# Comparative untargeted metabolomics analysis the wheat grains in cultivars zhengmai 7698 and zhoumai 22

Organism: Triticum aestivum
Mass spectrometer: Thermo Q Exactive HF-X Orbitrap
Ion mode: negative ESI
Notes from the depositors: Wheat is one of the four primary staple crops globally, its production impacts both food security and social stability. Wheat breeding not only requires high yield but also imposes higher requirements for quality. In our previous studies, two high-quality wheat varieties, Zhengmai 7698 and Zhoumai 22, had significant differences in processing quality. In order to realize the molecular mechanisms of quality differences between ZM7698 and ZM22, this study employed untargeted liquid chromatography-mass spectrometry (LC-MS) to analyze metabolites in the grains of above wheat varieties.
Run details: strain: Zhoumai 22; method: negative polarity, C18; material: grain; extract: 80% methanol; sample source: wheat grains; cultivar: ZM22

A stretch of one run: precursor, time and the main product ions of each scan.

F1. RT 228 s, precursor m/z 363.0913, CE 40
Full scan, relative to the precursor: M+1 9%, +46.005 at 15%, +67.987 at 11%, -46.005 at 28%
{"peak_list": [[59.0253, 0.346], [89.9228, 0.365], [94.1241, 0.398], [99.9256, 0.446], [295.1077, 1.000], [300.9934, 0.891]]}

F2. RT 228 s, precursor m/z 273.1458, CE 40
{"peak_list": [[91.1083, 0.123], [101.0956, 0.102], [105.9513, 0.120], [217.0060, 1.000]]}

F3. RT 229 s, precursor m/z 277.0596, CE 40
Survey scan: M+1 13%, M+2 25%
{"peak_list": [[55.1719, 0.049], [62.4487, 0.122], [62.5237, 0.045], [64.8696, 0.046], [89.4347, 0.047], [128.7030, 0.049], [187.0264, 0.079], [213.5126, 1.000], [249.0274, 0.064]]}

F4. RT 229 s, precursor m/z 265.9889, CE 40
{"peak_list": [[87.9463, 0.096], [99.0291, 0.093], [108.0196, 0.121], [122.8939, 0.091], [130.0875, 0.147], [133.0159, 0.250], [134.0475, 0.099], [150.0412, 1.000], [154.1167, 0.074], [162.1696, 0.086], [219.8481, 0.328], [219.9861, 0.292], [237.9950, 0.106]]}

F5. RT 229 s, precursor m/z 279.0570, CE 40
{"peak_list": [[52.2052, 0.067], [62.4243, 0.088], [70.1142, 0.059], [174.7663, 0.079], [214.0960, 1.000], [214.1215, 0.156], [214.9292, 0.076]]}

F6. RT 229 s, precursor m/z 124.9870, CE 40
{"peak_list": [[54.8299, 0.729], [62.3735, 1.000], [67.9773, 0.696]]}

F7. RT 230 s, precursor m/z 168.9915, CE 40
{"peak_list": [[96.9609, 0.279], [97.0292, 0.433], [105.0156, 0.167], [112.9564, 0.260], [120.9901, 0.245], [123.0458, 0.142], [124.8857, 0.254], [124.9593, 0.493], [125.0249, 0.473], [140.9247, 0.142], [140.9515, 0.296], [148.9854, 0.342], [168.9913, 1.000]]}

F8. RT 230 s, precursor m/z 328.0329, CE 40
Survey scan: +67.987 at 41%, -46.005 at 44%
{"peak_list": [[50.0192, 0.350], [62.0576, 0.368], [255.9773, 0.366], [260.0486, 1.000]]}

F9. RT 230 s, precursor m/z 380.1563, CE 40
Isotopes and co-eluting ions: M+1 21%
{"peak_list": [[82.0206, 0.188], [146.0825, 0.263], [184.1679, 0.186], [198.9728, 0.220], [217.8472, 0.323], [217.8729, 1.000], [300.9767, 0.306], [380.1601, 0.646]]}

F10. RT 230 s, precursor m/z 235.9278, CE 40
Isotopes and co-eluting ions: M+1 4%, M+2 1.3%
{"peak_list": [[76.9981, 0.485], [100.8678, 0.386], [103.9203, 0.580], [142.1893, 0.528], [152.9971, 1.000], [173.9282, 0.557], [213.2233, 0.395]]}

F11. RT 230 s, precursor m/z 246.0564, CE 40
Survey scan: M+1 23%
{"peak_list": [[130.0875, 0.130], [158.0777, 0.530], [202.0681, 0.268], [215.9348, 0.490], [215.9608, 1.000], [246.0601, 0.612]]}

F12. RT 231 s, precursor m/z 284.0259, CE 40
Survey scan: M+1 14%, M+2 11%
{"peak_list": [[50.9581, 0.130], [98.9565, 0.383], [114.9518, 0.410], [142.9474, 0.427], [205.2144, 0.116], [218.2708, 0.728], [228.0377, 0.216], [256.0316, 1.000]]}

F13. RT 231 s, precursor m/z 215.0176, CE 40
{"peak_list": [[59.0130, 0.323], [61.9876, 0.798], [71.0132, 0.856], [72.9926, 0.273], [87.0079, 0.394], [97.0653, 0.284], [126.9126, 0.971], [135.0450, 0.314], [142.9080, 0.404], [147.0309, 0.763], [147.0669, 1.000], [170.9031, 0.756], [196.9888, 0.398], [215.0161, 0.460]]}

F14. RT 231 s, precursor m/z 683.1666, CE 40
{"peak_list": [[116.0781, 0.585], [240.9317, 0.633], [300.9879, 1.000], [317.2672, 0.552], [579.3812, 0.543], [584.6389, 0.595]]}

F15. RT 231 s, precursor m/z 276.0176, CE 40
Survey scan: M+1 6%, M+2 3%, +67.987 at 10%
{"peak_list": [[55.9633, 0.039], [102.9476, 0.271], [103.9195, 0.073], [105.9920, 0.041], [126.9095, 0.044], [130.0870, 0.097], [162.1834, 0.056], [181.8982, 0.071], [186.0215, 1.000], [204.0345, 0.126], [215.8617, 0.488], [230.0140, 0.178], [232.0310, 0.191], [248.0225, 0.653], [276.0202, 0.073]]}

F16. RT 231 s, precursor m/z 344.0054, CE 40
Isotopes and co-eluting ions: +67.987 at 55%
{"peak_list": [[55.9858, 0.534], [59.0132, 0.473], [127.0169, 0.524], [186.0235, 1.000], [276.0204, 0.582], [301.0053, 0.784]]}

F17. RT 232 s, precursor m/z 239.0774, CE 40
{"peak_list": [[76.9490, 0.264], [78.9585, 0.256], [96.9513, 0.269], [102.9566, 1.000], [109.0146, 0.268], [135.0065, 0.253], [175.0210, 0.284], [206.8404, 0.267], [210.8973, 0.934]]}

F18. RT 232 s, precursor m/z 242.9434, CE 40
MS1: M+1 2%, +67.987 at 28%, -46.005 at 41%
{"peak_list": [[118.9665, 0.096], [146.9602, 0.755], [159.0442, 0.038], [174.9555, 1.000]]}

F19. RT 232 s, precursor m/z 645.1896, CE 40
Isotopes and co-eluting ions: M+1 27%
{"peak_list": [[300.9794, 1.000], [539.0017, 0.694], [565.8545, 0.646], [617.9835, 0.586]]}

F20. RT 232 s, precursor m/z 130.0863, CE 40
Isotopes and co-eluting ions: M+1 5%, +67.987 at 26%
{"peak_list": [[54.1525, 0.901], [63.8512, 1.000], [77.0439, 0.990], [100.4404, 0.956], [118.0029, 0.949]]}

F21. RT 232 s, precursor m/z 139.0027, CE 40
{"peak_list": [[52.2262, 0.794], [53.5891, 0.854], [62.3696, 1.000], [65.6779, 0.832], [73.6899, 0.813], [75.3114, 0.877], [131.4298, 0.786], [132.6503, 0.819]]}

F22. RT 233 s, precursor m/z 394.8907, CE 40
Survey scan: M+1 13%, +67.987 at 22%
{"peak_list": [[65.9990, 0.092], [80.9960, 0.094], [146.9389, 0.120], [190.9293, 0.169], [216.0662, 1.000], [300.9733, 0.180], [301.0119, 0.189]]}

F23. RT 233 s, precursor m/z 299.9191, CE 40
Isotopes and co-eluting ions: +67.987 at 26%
{"peak_list": [[53.0270, 0.428], [99.9252, 0.563], [216.0397, 0.509], [231.9329, 1.000], [270.0949, 0.427]]}

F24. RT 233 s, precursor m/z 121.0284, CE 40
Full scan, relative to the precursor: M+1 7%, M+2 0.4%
{"peak_list": [[54.1752, 0.053], [59.7142, 0.067], [62.4106, 0.079], [62.4138, 0.080], [69.4356, 0.056], [84.0002, 0.056], [94.3469, 0.055], [112.1453, 0.060], [121.0282, 1.000]]}

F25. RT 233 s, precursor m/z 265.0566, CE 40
{"peak_list": [[57.0017, 0.425], [59.0129, 1.000], [71.0131, 0.561], [85.0286, 0.641], [89.0238, 0.670], [112.9854, 0.776], [152.8949, 0.732]]}

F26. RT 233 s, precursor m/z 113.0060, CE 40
{"peak_list": [[58.5471, 0.541], [62.4031, 1.000], [65.7448, 0.530], [73.5977, 0.707], [81.1631, 0.592]]}

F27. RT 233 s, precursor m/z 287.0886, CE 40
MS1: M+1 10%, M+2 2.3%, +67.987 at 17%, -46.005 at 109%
{"peak_list": [[103.0108, 0.172], [139.0517, 0.402], [167.0474, 0.681], [175.0870, 0.183], [241.0825, 1.000]]}

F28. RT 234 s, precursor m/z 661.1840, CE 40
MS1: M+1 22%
{"peak_list": [[215.8743, 0.175], [215.8997, 1.000], [223.8283, 0.095], [258.0106, 0.115], [296.7619, 0.123], [300.9849, 0.324], [661.1878, 0.173]]}

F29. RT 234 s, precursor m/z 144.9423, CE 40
{"peak_list": [[62.3602, 1.000], [72.3266, 0.550], [78.2251, 0.583], [86.7264, 0.578], [97.9568, 0.564], [115.4922, 0.628], [137.1901, 0.563]]}

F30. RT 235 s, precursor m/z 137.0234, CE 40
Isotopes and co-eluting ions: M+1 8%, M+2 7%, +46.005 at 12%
{"peak_list": [[50.4273, 1.000], [61.0869, 0.907], [74.1760, 0.864], [84.1188, 0.864], [114.5721, 0.862], [117.7388, 0.998]]}
